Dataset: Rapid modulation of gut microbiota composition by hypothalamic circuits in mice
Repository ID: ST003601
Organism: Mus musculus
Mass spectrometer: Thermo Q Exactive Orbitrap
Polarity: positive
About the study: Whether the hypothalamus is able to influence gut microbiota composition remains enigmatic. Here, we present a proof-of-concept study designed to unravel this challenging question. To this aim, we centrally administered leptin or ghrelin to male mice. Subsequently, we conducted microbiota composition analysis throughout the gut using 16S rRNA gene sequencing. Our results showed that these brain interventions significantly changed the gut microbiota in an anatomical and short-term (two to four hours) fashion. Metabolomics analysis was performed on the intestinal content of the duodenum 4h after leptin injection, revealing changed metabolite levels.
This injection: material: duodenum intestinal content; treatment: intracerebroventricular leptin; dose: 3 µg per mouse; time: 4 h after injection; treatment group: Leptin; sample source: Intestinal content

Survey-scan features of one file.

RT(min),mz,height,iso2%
7.30,499.2874,2.0e5,-
7.30,81.0421,1.0e5,-
7.30,400.2185,9.0e4,-
7.30,182.1539,8.8e4,-
7.30,83.0689,8.2e4,-
7.30,152.1070,7.2e4,-
7.30,83.0480,6.9e4,-
7.30,170.1174,5.8e4,-
7.30,86.0234,5.5e4,-
7.30,174.1124,5.1e4,-
7.30,134.0810,5.1e4,-
7.30,148.0604,4.0e4,-
7.30,180.1017,4.0e4,-
7.35,138.0428,1.1e6,-
7.35,118.1225,5.3e5,-
7.35,475.2916,2.7e5,-
7.35,174.1487,2.0e5,-
7.35,166.0654,1.1e5,-
7.35,113.0344,1.0e5,-
7.35,786.5267,1.0e5,-
7.41,378.2381,1.3e6,-
7.41,318.2094,4.1e5,-
7.41,235.1108,3.3e5,-
7.41,600.3349,1.3e5,-
7.41,526.3591,7.2e4,-
7.46,362.2086,9.1e5,-
7.46,505.1924,4.5e5,-
7.46,112.0504,3.4e5,-
7.46,122.0600,1.2e5,-
7.46,529.2611,1.1e5,-
7.46,96.0807,9.7e4,-
7.46,572.3449,9.2e4,-
7.46,169.1334,7.0e4,-
7.46,220.1000,6.6e4,-
7.46,461.2775,6.4e4,-
7.46,210.1124,6.3e4,-
7.52,415.2909,1.1e6,-
7.52,151.0865,1.0e6,-
7.52,222.0969,9.9e5,-
7.52,60.0446,9.7e5,-
7.52,204.0865,7.0e5,-
7.52,413.2752,6.0e5,-
7.52,572.1429,4.0e5,-
7.52,128.0817,3.2e5,-
7.52,215.1388,3.1e5,-
7.52,589.1692,2.6e5,-
7.52,152.0705,1.6e5,-
7.52,387.2596,1.6e5,-
7.52,144.0655,1.4e5,-
7.52,344.2274,8.9e4,-
7.52,126.0549,7.5e4,-
7.52,172.1330,7.3e4,-
7.52,357.3552,6.6e4,-
7.52,123.0853,6.3e4,-
7.52,218.1217,6.2e4,-
7.52,110.5216,6.2e4,-
7.52,126.0661,5.5e4,-
7.52,97.0396,4.8e4,-
7.52,114.0549,4.7e4,-
7.57,416.3003,1.1e6,-
7.57,586.3592,7.0e5,-
7.57,279.0792,6.5e5,-
7.57,88.0392,4.5e5,-
7.57,83.0810,4.2e5,-
7.57,514.3018,3.5e5,-
7.57,532.2935,2.9e5,-
7.57,171.1490,2.7e5,-
7.57,86.0599,2.6e5,-
7.57,316.1937,2.4e5,-
7.57,159.0651,2.1e5,-
7.57,219.1361,1.9e5,-
7.57,148.0968,1.8e5,-
7.57,158.1538,1.7e5,-
7.57,447.2612,1.7e5,-
7.57,540.3752,1.7e5,-
7.57,85.0284,1.6e5,-
7.57,525.3028,1.5e5,-
7.57,145.9854,1.5e5,-
7.57,129.0657,1.4e5,-
7.57,62.0602,1.1e5,-
7.57,315.1655,1.0e5,-
7.57,106.0525,1.0e5,-
7.57,131.5334,1.0e5,-
7.57,263.1386,9.5e4,-
7.57,151.0964,9.4e4,-
7.57,300.2011,7.3e4,-
7.57,228.1956,6.9e4,-
7.57,212.1491,6.8e4,-
7.57,141.9582,6.1e4,-
7.57,182.0812,6.0e4,-
7.57,131.0926,5.8e4,-
7.57,267.1713,5.5e4,-
7.57,136.1120,5.0e4,-
7.57,324.2893,4.6e4,-
7.57,521.5115,4.1e4,-
7.57,566.4378,3.7e4,-
7.57,87.0552,3.5e4,-
7.62,464.3132,1.3e6,-
7.62,118.0861,1.2e6,-
7.62,374.2532,1.1e6,-
7.62,88.0756,9.0e5,-
7.62,467.3322,8.6e5,-
7.62,116.0705,7.3e5,-
7.62,73.0760,5.9e5,-
7.62,72.0808,4.3e5,-
7.62,342.1906,4.0e5,-
7.62,500.3038,2.9e5,-
7.62,330.1907,2.3e5,-
7.62,202.1437,2.3e5,-
7.62,60.0810,2.3e5,-
7.62,514.3594,2.3e5,-
7.62,83.0660,1.5e5,-
7.62,61.0286,1.5e5,-
7.62,195.1226,1.5e5,-
7.62,517.3303,1.4e5,-
7.62,83.0674,1.2e5,-
7.62,500.3437,1.2e5,-
7.62,124.0756,1.2e5,-
7.62,85.0276,1.1e5,-
7.62,127.0866,9.2e4,-
7.62,179.0636,9.2e4,-
7.62,125.0709,9.1e4,-
7.62,143.0815,8.3e4,-
7.62,112.1120,6.3e4,-
7.62,157.0971,6.2e4,-
7.62,95.0564,5.1e4,-
7.62,96.0443,4.4e4,-
7.62,164.0540,4.3e4,-
7.62,290.1593,4.2e4,-
7.62,171.0764,3.9e4,-
7.68,304.2114,1.4e6,-
7.68,439.2897,6.1e5,-
7.68,304.1021,5.3e5,-
7.68,604.3159,4.9e5,-
7.68,142.0263,4.3e5,-
7.68,444.2954,2.5e5,-
7.68,270.1332,2.4e5,-
7.68,88.1119,2.1e5,-
7.68,150.0583,1.4e5,-
7.68,81.0479,1.2e5,-
7.68,83.0697,1.1e5,-
7.68,128.0705,1.0e5,-
7.68,388.2327,8.7e4,-
7.68,96.0574,7.4e4,-
7.68,139.0865,7.0e4,-
7.68,181.9882,5.8e4,-
7.68,159.1241,5.8e4,-
7.68,139.1229,4.8e4,-
7.73,768.5520,3.0e5,23
7.73,70.0651,2.8e5,-
7.73,194.0480,2.3e5,-
7.73,501.2662,1.9e5,-
7.73,445.2476,1.6e5,-
7.73,459.3171,1.3e5,-
7.79,146.9802,1.5e6,-
7.79,376.2224,1.3e6,-
7.79,188.1278,1.2e6,-
7.79,263.1421,1.1e6,-
7.79,413.2752,9.7e5,-
7.79,79.0291,5.8e5,-
7.79,495.2951,3.6e5,-
7.79,348.1943,3.0e5,-
7.79,350.2066,2.0e5,-
7.79,187.1076,1.8e5,-
7.79,473.2755,1.5e5,-
7.79,302.1958,1.2e5,-
7.79,103.9551,1.2e5,-
7.79,141.1022,1.2e5,-
7.79,119.0895,9.8e4,-
7.79,491.2327,9.1e4,-
7.79,120.1017,8.3e4,-
7.79,111.0917,8.3e4,-
7.79,124.1000,7.7e4,-
7.79,117.0658,5.3e4,-
7.79,89.0708,4.5e4,-
7.84,110.0200,1.1e6,-
7.84,233.1492,7.5e5,-
7.84,146.1174,7.1e5,-
7.84,67.0418,5.2e5,-
7.84,101.0596,4.7e5,-
7.84,360.1942,4.0e5,-
7.84,485.2673,3.5e5,-
7.84,222.0969,2.4e5,-
7.84,506.3243,2.3e5,-
7.84,204.0863,2.0e5,-
7.84,204.1229,2.0e5,-
7.84,230.1515,1.9e5,-
7.84,459.2632,1.9e5,-
7.84,102.1277,1.6e5,-
7.84,174.1275,1.2e5,-
7.84,92.0025,1.0e5,-
7.84,416.2634,1.0e5,-
7.84,109.5215,9.8e4,-
7.84,111.0201,9.7e4,-
7.84,129.1022,9.7e4,-
7.84,168.1229,9.1e4,-
7.84,109.0223,8.5e4,-
7.84,310.1756,8.3e4,-
7.84,70.0634,7.5e4,-
7.84,81.0253,6.4e4,-
7.84,282.2788,6.1e4,-
7.84,306.2788,6.0e4,-
7.84,80.0368,6.0e4,-
7.84,256.1749,5.9e4,-
7.84,134.0810,5.0e4,-
7.89,435.2596,1.6e6,-
7.89,196.0967,1.2e6,-
7.89,160.1244,1.2e6,-
7.89,206.0445,1.1e6,-
7.89,88.0756,1.0e6,-
7.89,182.9850,9.8e5,-
7.89,60.0446,8.4e5,-
7.89,64.0160,4.9e5,-
7.89,122.0269,4.9e5,-
7.89,141.1134,4.8e5,-
7.89,343.2947,4.0e5,-
7.89,394.1789,4.0e5,-
7.89,449.2752,3.5e5,-
7.89,498.3277,3.3e5,-
7.89,79.9898,2.1e5,-
7.89,101.0709,1.7e5,-
7.89,145.1334,1.6e5,-
7.89,197.0008,1.4e5,-
7.89,115.0865,1.3e5,-
7.89,224.0115,1.3e5,-
7.89,145.1083,1.2e5,-
7.89,194.1173,1.2e5,-
7.89,67.0292,1.1e5,-
7.89,83.0491,1.1e5,-
7.89,184.9854,1.0e5,-
7.89,89.5066,1.0e5,-
7.89,274.1758,9.8e4,-
7.89,288.1801,8.3e4,-
7.89,83.0706,8.1e4,-
7.89,147.0764,7.8e4,-
7.89,130.5332,7.6e4,-
7.89,138.9953,7.4e4,-
7.89,201.1232,7.4e4,-
7.89,130.0611,7.0e4,-
7.89,153.0657,6.9e4,-
7.89,109.0716,6.9e4,-
7.89,92.0368,5.9e4,-
7.89,97.0759,5.1e4,-
7.95,493.2806,1.5e6,-
7.95,316.1749,1.3e6,-
7.95,401.2753,6.9e5,-
7.95,128.0818,4.1e5,-
7.95,120.0807,3.7e5,-
7.95,138.0912,3.4e5,-
7.95,105.0423,2.9e5,-
7.95,445.3015,1.3e5,-
7.95,111.0552,1.2e5,-
7.95,113.0708,9.0e4,-
7.95,69.0448,8.6e4,-
7.95,124.0869,6.5e4,-
7.95,112.0757,6.1e4,-
8.00,512.3439,4.5e5,-
8.00,425.2753,1.9e5,-
8.00,155.0814,8.1e4,-
8.06,104.0705,1.0e6,-
8.06,72.0808,9.3e5,-
8.06,304.1750,9.0e5,-
8.06,792.5881,7.6e5,-
8.06,130.1086,6.2e5,-
8.06,433.2454,2.6e5,-
8.06,83.0732,8.7e4,-
8.06,181.9882,6.4e4,-
8.12,413.2752,1.1e6,-
8.12,794.6039,6.4e5,-
8.12,83.0403,3.9e5,-
8.12,473.2962,2.4e5,-
8.12,346.1790,1.1e5,-
8.12,83.0674,7.8e4,-
8.17,769.5551,1.4e5,-
8.23,263.1387,1.4e6,-
8.23,768.5861,1.3e6,-
8.23,387.2596,6.7e5,-
8.23,526.3132,3.4e5,-
8.23,92.0021,3.0e5,-
8.23,258.1081,2.9e5,-
8.23,796.6183,2.8e5,-
8.23,167.0883,1.6e5,-
8.23,140.0817,8.4e4,-
8.28,87.5102,1.3e6,-
8.28,772.5839,1.3e6,-
8.28,61.0398,9.4e5,-
8.28,399.2596,6.3e5,-
8.28,800.6147,4.9e5,-
8.28,443.2858,2.4e5,-
8.28,477.2704,2.3e5,-
8.28,184.0724,1.5e5,-
8.28,184.0649,1.4e5,-
8.34,732.5525,4.3e5,-
8.34,744.5533,2.4e5,-
8.39,346.2331,4.3e5,-
8.39,431.2861,1.7e5,-
8.45,215.1387,1.2e6,-
8.45,336.1913,6.1e5,-
8.45,290.1594,3.4e5,-
8.45,611.2652,2.8e5,-
8.50,332.2172,1.6e6,-
8.55,92.0021,1.4e6,-
8.55,359.2284,1.0e6,-
8.55,429.2703,6.4e5,-
8.55,530.2966,6.4e5,-
8.55,417.2336,5.0e5,-
8.55,75.0310,3.8e5,-
8.55,425.2750,2.4e5,-
8.60,373.2440,1.4e6,-
8.60,240.1016,1.1e6,-
8.60,288.1914,9.9e5,-
8.60,132.0603,9.9e5,-
8.60,326.2069,5.2e5,-
8.60,530.2524,2.7e5,-
8.60,102.0662,2.3e5,-
8.60,70.0651,2.3e5,-
8.60,85.0277,2.0e5,-
8.60,145.0493,1.5e5,-
8.66,144.9820,1.3e6,-
8.66,74.0964,1.3e6,-
8.66,118.0861,1.1e6,-
8.66,385.2440,1.0e6,-
8.66,130.1590,9.6e5,-
8.66,79.0290,6.6e5,-
8.66,146.9802,6.4e5,-
8.66,60.0446,5.4e5,-
8.66,360.2122,4.2e5,-
8.66,116.1069,4.0e5,-
8.66,72.0808,3.9e5,-
8.66,76.0757,3.0e5,-
8.66,112.0505,2.9e5,-
8.66,374.2279,2.5e5,-
8.66,142.1227,2.4e5,-
8.66,445.2648,1.4e5,-
8.66,200.1643,1.4e5,-
8.71,759.6348,3.3e5,-
8.77,403.2544,1.6e6,-
8.77,173.1283,1.1e6,-
8.77,731.6052,1.0e6,-
8.77,312.1911,7.7e5,-
8.77,161.0918,7.4e5,-
8.77,302.1493,6.2e5,-
8.77,717.5893,6.0e5,-
8.77,318.2018,5.0e5,-
8.77,141.1233,3.5e5,-
8.77,140.1253,3.4e5,-
8.77,184.0645,2.5e5,-
8.77,155.1179,1.3e5,-
8.77,626.3877,1.3e5,-
8.77,408.3100,1.0e5,-
8.77,130.5332,9.8e4,-
8.82,345.2126,8.3e5,-
8.82,442.2656,6.6e5,-
8.82,300.1912,6.6e5,-
8.82,141.1133,6.5e5,-
8.82,415.2542,6.2e5,-
8.82,150.0774,4.4e5,-
8.82,147.1146,2.9e5,-
8.82,371.2282,1.8e5,-
8.82,405.2135,1.7e5,-
8.82,79.9897,1.7e5,-
8.82,231.1701,1.5e5,-
8.82,87.0439,1.5e5,-
8.82,246.1333,1.2e5,-
8.82,125.0708,1.0e5,-
8.82,573.3035,6.6e4,-
8.88,61.0399,1.1e6,-
8.88,144.0807,1.0e6,-
8.88,130.1086,6.2e5,-
8.88,547.3595,5.7e5,-
8.88,88.0757,3.9e5,-
8.88,560.3072,3.1e5,-
8.88,431.2494,2.2e5,-
8.88,360.2319,1.6e5,-
8.88,878.5323,1.6e5,-
8.88,83.0539,1.3e5,-
8.88,69.0448,1.1e5,-
8.88,83.0676,9.2e4,-
8.88,131.1622,8.8e4,-
8.88,93.0447,8.2e4,-
8.88,268.1173,6.2e4,-
8.93,480.3442,1.3e6,-
8.93,184.0721,1.1e6,-
8.93,84.0573,1.0e6,-
8.93,83.0628,9.7e5,-
8.93,389.2389,6.8e5,-
8.93,417.2336,5.1e5,-
8.93,83.0807,4.5e5,-
8.93,112.0756,3.4e5,-
8.93,186.1123,3.0e5,-
8.93,83.0395,2.8e5,-
8.93,132.1380,2.7e5,-
8.93,306.1476,2.3e5,-
8.93,62.0602,2.0e5,-
8.93,182.0481,1.7e5,-
8.93,359.1030,1.4e5,-
8.93,389.1847,1.4e5,-
8.93,388.2534,1.0e5,-
8.93,174.1276,7.1e4,-
8.99,120.1017,5.7e5,-
